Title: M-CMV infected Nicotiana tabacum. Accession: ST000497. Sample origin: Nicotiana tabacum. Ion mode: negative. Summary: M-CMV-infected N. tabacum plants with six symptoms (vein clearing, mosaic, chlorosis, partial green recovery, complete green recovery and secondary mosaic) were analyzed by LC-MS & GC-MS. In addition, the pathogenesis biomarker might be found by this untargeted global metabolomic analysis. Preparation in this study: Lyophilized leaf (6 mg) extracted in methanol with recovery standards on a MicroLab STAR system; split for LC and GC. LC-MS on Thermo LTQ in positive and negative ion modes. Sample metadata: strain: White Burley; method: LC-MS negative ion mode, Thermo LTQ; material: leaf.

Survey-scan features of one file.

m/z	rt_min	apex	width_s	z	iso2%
309.3	5.35	1.0e4	2	-	-
372.3	5.35	9.2e3	2	-	-
990.0	5.35	7.2e3	2	-	-
843.9	5.35	6.3e3	3	-	-
645.1	5.35	5.7e3	2	-	-
577.5	5.36	3.4e4	3	1	12
677.2	5.36	1.9e4	2	1	-
395.1	5.36	7.3e3	2	1	-
913.5	5.37	1.7e4	16	-	-
629.5	5.37	6.7e3	2	1	-
481.5	5.37	5.2e3	2	1	-
819.7	5.37	4.3e4	10	-	-
833.7	5.37	2.9e4	8	1	17
431.4	5.37	2.3e4	3	1	-
841.7	5.37	1.0e4	7	-	-
821.7	5.37	8.8e3	10	-	-
235.2	5.37	5.7e3	2	-	-
254.5	5.38	2.8e6	2	1	2
253.7	5.38	9.4e5	2	-	-
252.7	5.38	1.4e5	2	-	-
509.5	5.38	6.3e4	2	-	-
831.6	5.38	5.6e4	8	1	-
508.5	5.38	3.3e4	2	-	-
353.3	5.38	9.7e3	2	-	-
300.4	5.38	6.8e3	2	-	-
511.6	5.38	5.1e3	2	-	-
527.4	5.38	5.0e3	3	1	-
505.4	5.39	8.3e4	2	1	14
683.6	5.39	1.0e4	2	1	-
251.4	5.39	8.7e3	2	-	-
227.3	5.39	1.1e5	2	1	-
647.4	5.39	3.4e4	1	1	13
653.5	5.39	2.1e4	2	1	-
277.3	5.40	3.3e5	2	1	-
295.4	5.40	1.5e4	2	1	-
635.1	5.40	9.9e3	2	-	-
709.6	5.40	6.8e3	10	1	-
809.7	5.40	6.0e3	3	-	-
397.4	5.40	5.4e3	2	-	-
395.4	5.41	8.0e3	3	-	-
669.6	5.41	5.7e3	4	-	-
670.6	5.41	4.7e3	3	-	-
325.4	5.41	3.1e5	2	1	9
386.9	5.41	6.8e4	2	1	8
820.8	5.41	1.8e4	10	-	-
656.8	5.41	1.7e4	2	-	-
640.6	5.41	1.3e4	2	-	-
595.5	5.41	9.6e3	2	-	-
409.1	5.41	9.2e3	2	-	-
641.7	5.41	8.7e3	3	1	-
770.8	5.41	6.9e3	3	-	-
810.8	5.41	6.2e3	3	1	-
655.8	5.41	5.1e3	4	-	-
221.2	5.42	1.0e4	2	-	-
293.3	5.43	2.1e4	2	-	-
379.4	5.43	8.9e3	2	1	-
911.5	5.43	5.6e3	10	1	-
301.4	5.44	3.2e4	2	1	-
673.6	5.44	1.1e4	2	-	-
244.3	5.44	7.9e3	2	1	-
321.3	5.44	5.2e3	6	-	-
723.4	5.44	6.8e3	5	1	-
433.4	5.45	4.2e4	3	1	-
271.4	5.45	3.0e4	2	1	-
653.6	5.45	1.6e4	3	1	-
926.6	5.45	1.5e4	13	1	-
270.6	5.45	1.3e4	2	-	-
269.4	5.45	1.2e4	7	-	-
723.7	5.45	5.3e3	4	-	-
455.3	5.45	4.8e3	3	-	-
485.3	5.46	7.7e4	2	1	6
507.4	5.46	4.8e4	2	1	6
262.3	5.46	5.8e3	3	1	-
550.7	5.46	5.5e3	7	-	-
481.4	5.47	1.1e5	2	1	-
241.3	5.47	4.3e4	2	-	-
555.5	5.47	2.4e4	3	1	-
242.4	5.47	1.6e4	3	1	-
157.2	5.47	1.2e4	3	-	-
753.4	5.47	7.7e3	14	1	-
303.4	5.47	7.7e3	2	-	-
279.4	5.48	2.0e5	2	1	-
339.3	5.48	1.1e5	2	1	9
400.9	5.48	1.9e4	2	1	-
394.4	5.48	1.7e4	3	1	-
423.4	5.48	8.1e3	10	1	-
396.4	5.48	5.8e3	2	-	-
670.9	5.48	4.6e3	2	-	-
935.4	5.49	2.7e5	7	1	-
925.6	5.49	3.8e4	20	-	-
483.5	5.49	2.6e4	2	-	-
923.0	5.49	2.1e4	6	-	-
613.4	5.49	1.5e4	2	-	-
910.5	5.49	1.0e4	9	-	-
329.4	5.49	5.7e3	5	-	-
956.5	5.49	4.7e3	4	-	-
953.4	5.49	1.7e4	9	-	-
337.4	5.49	6.2e3	2	-	-
952.6	5.50	1.1e4	3	-	-
291.4	5.50	6.9e3	2	-	-
367.5	5.50	5.3e3	6	-	-
675.5	5.51	2.4e5	2	1	11
909.4	5.51	1.4e4	10	-	-
951.4	5.51	5.9e3	9	-	-
957.4	5.52	7.9e3	9	-	-
721.6	5.52	5.3e3	5	1	-
372.6	5.52	5.1e3	2	-	-
483.4	5.52	8.4e4	2	1	-
205.3	5.52	4.2e4	2	1	-
489.4	5.52	3.6e4	2	1	13
751.4	5.52	3.6e4	11	1	-
409.4	5.52	1.8e4	2	1	-
461.5	5.52	1.7e4	3	1	-
267.4	5.52	1.0e4	3	1	-
774.7	5.52	7.9e3	5	-	-
331.4	5.53	2.4e5	37	1	-
286.6	5.53	1.3e5	2	1	3
285.6	5.53	4.1e4	2	-	-
284.5	5.53	1.4e4	2	-	-
763.7	5.53	7.2e3	2	1	-
857.7	5.53	6.8e3	2	1	-
685.6	5.53	6.3e3	8	1	-
667.7	5.53	5.7e3	3	-	-
381.4	5.53	5.3e3	4	1	-
299.5	5.53	5.2e3	2	-	-
699.7	5.53	4.8e3	3	-	-
523.5	5.53	4.6e3	3	-	-
305.2	5.54	3.5e5	2	1	3
712.6	5.54	7.7e4	6	1	16
373.3	5.54	1.6e4	2	1	-
725.5	5.54	5.8e3	2	1	-
534.5	5.54	1.8e4	3	-	-
750.7	5.54	1.8e4	8	-	-
396.3	5.54	1.4e4	2	1	-
587.3	5.54	6.9e3	2	1	-
601.3	5.54	6.6e3	2	1	-
353.3	5.54	5.2e3	5	-	-
255.3	5.55	1.3e6	2	1	2
473.5	5.55	3.7e5	2	1	6
675.4	5.55	2.7e5	2	1	9
535.0	5.55	5.1e4	2	-	-
741.6	5.55	1.9e4	3	1	-
697.5	5.55	1.4e4	2	1	-
744.7	5.55	1.4e4	6	-	-
804.8	5.55	8.3e3	2	-	-
435.5	5.55	4.5e3	2	-	-
509.5	5.56	2.4e4	2	1	-
918.5	5.56	5.5e3	4	1	-
301.3	5.56	9.2e3	3	-	-
748.7	5.56	8.6e3	6	-	-
487.4	5.56	7.3e3	2	1	-
495.5	5.56	6.8e3	3	1	-
791.7	5.57	2.1e4	6	1	-
639.3	5.57	6.9e3	2	-	-
743.6	5.58	3.4e4	6	-	-
830.5	5.58	8.0e3	7	-	-
281.3	5.59	3.9e5	2	1	-
749.5	5.59	1.5e4	10	-	-
745.7	5.59	1.1e4	6	-	-
476.6	5.59	8.6e3	2	-	-
627.0	5.59	5.0e3	2	-	-
513.3	5.59	1.3e5	2	1	-
489.4	5.59	6.5e3	2	-	-
909.0	5.59	5.5e3	7	-	-
829.8	5.60	1.1e4	6	1	-
437.5	5.60	9.7e3	2	1	-
915.5	5.61	6.1e4	10	1	18
302.6	5.61	1.7e4	2	1	-
299.5	5.61	9.0e3	2	1	-
592.2	5.61	7.2e3	2	-	-
677.4	5.62	4.4e4	2	1	12
347.5	5.62	3.7e4	42	-	-
874.8	5.62	1.3e4	46	-	-
727.6	5.62	9.1e3	2	-	-
741.5	5.62	8.0e3	3	1	-
728.6	5.62	7.1e3	3	1	-
942.7	5.62	6.8e3	11	-	-
953.6	5.63	2.5e4	9	1	-
737.7	5.63	6.2e3	10	-	-
622.8	5.63	5.6e3	8	-	-
476.5	5.64	1.4e4	2	1	-
345.5	5.65	4.1e5	49	1	-
513.3	5.65	1.1e5	2	1	11
937.0	5.65	7.2e4	7	-	-
269.4	5.65	4.2e4	2	1	5
349.1	5.65	3.0e4	2	1	-
953.0	5.65	1.4e4	10	-	-
339.5	5.65	1.3e4	3	1	-
333.5	5.65	2.0e4	21	-	-
646.8	5.65	1.8e4	26	-	-
645.8	5.65	1.6e4	18	-	-
219.3	5.66	8.4e4	3	1	2
379.9	5.66	1.3e4	4	1	-
779.4	5.66	8.2e3	14	-	-
816.1	5.66	6.6e3	10	-	-
372.9	5.66	6.0e3	4	-	-
489.1	5.66	4.6e3	2	-	-
336.5	5.67	7.4e4	4	1	4
412.1	5.67	2.7e4	3	1	-
398.1	5.67	1.1e4	4	-	-
348.5	5.67	9.6e3	9	-	-
817.0	5.67	6.1e3	8	-	-
935.6	5.67	5.8e3	5	-	-
937.6	5.67	3.1e5	8	1	-
647.8	5.67	8.4e3	32	-	-
956.6	5.67	5.2e3	9	-	-
795.6	5.67	4.9e3	11	-	-
923.6	5.68	1.0e5	20	1	-
677.5	5.68	2.0e4	2	1	17
765.7	5.69	1.2e4	15	-	-
731.8	5.69	7.2e3	8	-	-
594.2	5.69	6.1e3	2	-	-
821.6	5.70	5.9e3	10	-	-
820.6	5.70	5.4e3	4	-	-
819.6	5.70	5.4e3	4	-	-
773.4	5.70	4.4e5	7	1	12
777.4	5.70	4.1e4	12	-	-
400.3	5.70	1.5e4	5	-	-
816.5	5.70	5.4e3	12	-	-
649.9	5.72	5.8e3	3	-	-
295.5	5.72	5.7e3	2	-	-
511.6	5.72	5.1e3	2	-	-
318.6	5.72	2.3e6	2	1	2
317.7	5.72	5.3e5	3	-	-
637.6	5.72	9.7e4	2	1	7
316.8	5.72	9.2e4	3	-	-
636.7	5.72	4.9e4	2	-	-
664.5	5.72	1.8e4	2	1	-
635.9	5.72	1.4e4	2	-	-
677.5	5.72	1.2e4	2	-	-
650.7	5.72	9.9e3	3	1	-
722.6	5.72	8.4e3	2	-	-
723.6	5.72	7.2e3	4	-	-
364.4	5.72	5.9e3	2	-	-
763.7	5.72	5.8e3	3	-	-
703.7	5.73	8.9e3	3	1	-
634.9	5.73	8.9e3	4	-	-
387.5	5.73	7.9e3	2	-	-
766.7	5.73	7.2e3	17	-	-
315.5	5.73	6.3e3	3	-	-
675.2	5.73	6.2e3	2	-	-
711.1	5.74	7.2e4	2	1	-
697.1	5.74	2.2e4	2	1	-
447.5	5.74	1.9e4	4	1	-
515.4	5.74	1.5e4	3	1	-
955.8	5.74	1.5e4	3	-	-
652.8	5.74	1.4e4	20	-	-
835.8	5.74	6.4e3	12	1	-
599.4	5.75	3.7e4	4	1	16
653.5	5.75	3.3e4	2	1	-
778.4	5.75	1.9e4	14	-	-
669.6	5.75	9.7e3	6	-	-
452.5	5.75	7.8e3	2	1	-
919.7	5.75	5.9e3	2	-	-
918.7	5.75	5.1e3	3	-	-
283.4	5.76	1.4e6	2	1	2
567.1	5.76	3.9e4	2	-	-
641.2	5.76	1.6e4	2	1	-
629.2	5.76	1.3e4	1	1	14
729.3	5.76	8.4e3	1	-	-
580.3	5.76	7.3e3	3	1	-
811.7	5.76	7.2e3	4	1	-
853.7	5.76	5.3e3	3	-	-
594.1	5.77	1.7e4	2	1	-
352.4	5.77	7.2e3	3	-	-
329.3	5.77	6.3e3	7	-	-
666.8	5.77	8.1e3	4	-	-
667.4	5.79	1.8e4	4	1	-
993.8	5.79	6.8e3	3	-	-
395.6	5.79	5.4e3	4	-	-
843.7	5.80	2.3e4	7	1	25
517.6	5.80	1.4e4	45	-	-
873.7	5.80	1.4e4	46	-	-
277.4	5.80	1.3e4	2	1	-
560.7	5.80	1.2e4	35	1	-
395.0	5.80	1.2e4	2	-	-
680.7	5.80	1.1e4	4	1	-
350.6	5.80	9.6e3	2	-	-
679.4	5.80	7.3e3	2	-	-
856.3	5.80	6.4e3	8	1	-
994.2	5.80	5.0e3	5	-	-
309.5	5.80	8.7e3	3	1	-
459.6	5.80	8.6e3	14	1	-
653.5	5.81	1.7e4	2	1	-
659.6	5.82	6.9e4	3	1	15
227.3	5.82	3.4e4	2	1	-
760.7	5.82	2.2e4	48	1	-
301.0	5.82	2.1e4	2	-	-
986.5	5.82	5.8e3	2	1	-
876.6	5.83	4.6e3	11	-	-
789.5	5.83	2.9e4	7	1	-
712.7	5.83	1.4e4	7	-	-
417.5	5.83	7.5e3	11	-	-
975.4	5.83	7.4e3	2	-	-
374.5	5.83	5.8e3	3	-	-
671.5	5.84	2.0e4	6	1	-
695.6	5.84	1.3e4	7	1	27
123.0	5.84	1.1e4	7	-	-
803.0	5.84	9.8e3	2	1	-
418.3	5.84	9.8e3	2	-	-
395.4	5.84	7.4e3	2	-	-
167.1	5.84	6.8e3	8	-	-
419.5	5.84	6.3e3	3	-	-
847.7	5.84	5.8e3	4	1	-
732.8	5.84	4.8e3	10	-	-
400.9	5.85	1.1e6	3	1	-
283.4	5.85	9.6e5	4	1	2
357.0	5.85	7.8e5	3	1	3
715.2	5.85	2.9e5	3	1	-
91.0	5.85	2.3e5	4	1	-
135.0	5.85	2.1e5	4	1	3
400.1	5.85	1.4e5	4	-	-
719.6	5.85	6.1e4	6	1	12
717.6	5.85	4.4e4	5	1	-
375.2	5.85	3.5e4	3	1	11
789.0	5.85	1.7e4	3	-	-
599.4	5.85	1.6e4	2	1	-
398.9	5.85	1.3e4	4	-	-
432.6	5.85	8.8e3	4	-	-
802.1	5.85	5.2e3	4	-	-
356.4	5.86	6.3e4	5	-	-
703.1	5.86	1.3e4	4	-	-
689.3	5.86	1.0e4	3	1	-
748.4	5.86	9.6e3	7	-	-
393.3	5.86	9.6e3	3	1	-
829.6	5.86	6.9e3	3	1	-
704.4	5.86	6.1e3	5	-	-
398.0	5.86	5.0e3	3	-	-
743.6	5.86	4.3e4	6	1	-
807.8	5.86	8.5e3	7	-	-
670.9	5.86	7.3e3	3	-	-
485.3	5.87	6.1e3	6	-	-
917.4	5.88	6.6e3	7	-	-
735.7	5.88	4.6e3	12	-	-
745.3	5.89	3.2e5	4	1	13
445.5	5.89	8.0e4	48	1	-
513.3	5.89	2.9e4	4	1	-
559.7	5.89	2.5e4	46	-	-
405.5	5.89	7.5e3	23	-	-
791.7	5.89	7.2e3	11	-	-
106.9	5.89	6.0e3	2	-	-
805.2	5.89	4.7e3	4	-	-
759.7	5.90	3.5e4	46	-	-
723.7	5.90	8.5e3	7	-	-
518.6	5.90	7.8e3	8	-	-
909.4	5.90	6.8e3	7	-	-
736.7	5.90	5.2e3	5	-	-
297.5	5.91	7.3e3	3	1	-
763.6	5.91	4.5e3	6	1	-
480.5	5.92	1.2e5	2	1	7
744.7	5.92	2.6e4	1	-	-
570.2	5.92	1.2e4	2	1	-
396.4	5.92	6.8e3	4	-	-
339.5	5.92	5.2e3	5	1	22
279.4	5.93	1.3e4	3	1	-
542.1	5.93	1.2e4	2	1	-
556.1	5.93	5.8e3	2	1	-
724.7	5.93	5.1e3	6	-	-
397.2	5.94	8.4e3	3	1	-
762.8	5.94	5.4e3	17	-	-
501.5	5.94	4.7e3	6	1	-
837.6	5.95	3.1e5	3	1	18
334.5	5.96	4.9e3	7	1	-
599.4	5.97	1.6e5	2	1	9
541.5	5.97	8.5e3	2	-	-
581.4	5.97	6.8e3	4	1	20
613.4	5.97	4.8e3	2	1	25
581.6	5.97	7.9e3	3	1	17
807.4	5.98	7.3e3	3	-	-
817.7	5.99	1.8e5	6	1	18
353.4	5.99	6.9e3	3	-	-
922.8	5.99	6.0e3	3	-	-
796.8	6.00	6.1e3	8	-	-
397.0	6.00	1.7e4	2	1	-
279.4	6.00	1.3e4	3	1	-
793.7	6.01	1.0e5	7	1	-
955.5	6.01	1.0e4	4	1	12
350.7	6.03	4.6e3	2	-	-
795.7	6.03	1.7e4	7	-	-
748.5	6.03	9.3e3	10	-	-
415.5	6.04	5.6e3	2	1	-
567.6	6.05	9.2e3	3	1	12
787.7	6.05	8.8e3	3	-	-
707.5	6.06	6.7e3	3	1	-
393.3	6.06	1.8e4	2	1	9
778.4	6.06	1.2e4	9	-	-
311.4	6.08	3.2e4	2	1	5
356.7	6.08	5.5e3	3	-	-
648.8	6.09	5.6e3	13	-	-
776.8	6.10	6.2e3	8	-	-
911.4	6.10	5.5e3	9	1	-
173.0	6.10	1.7e4	46	-	-
923.4	6.10	1.4e4	10	-	-
936.8	6.11	1.8e4	7	-	-
183.4	6.11	5.9e3	3	-	-
255.3	6.13	9.0e4	3	-	-
372.9	6.13	7.0e4	2	1	-
329.1	6.13	4.7e4	3	1	-
135.0	6.13	1.8e4	3	-	-
779.5	6.13	8.6e3	11	-	-
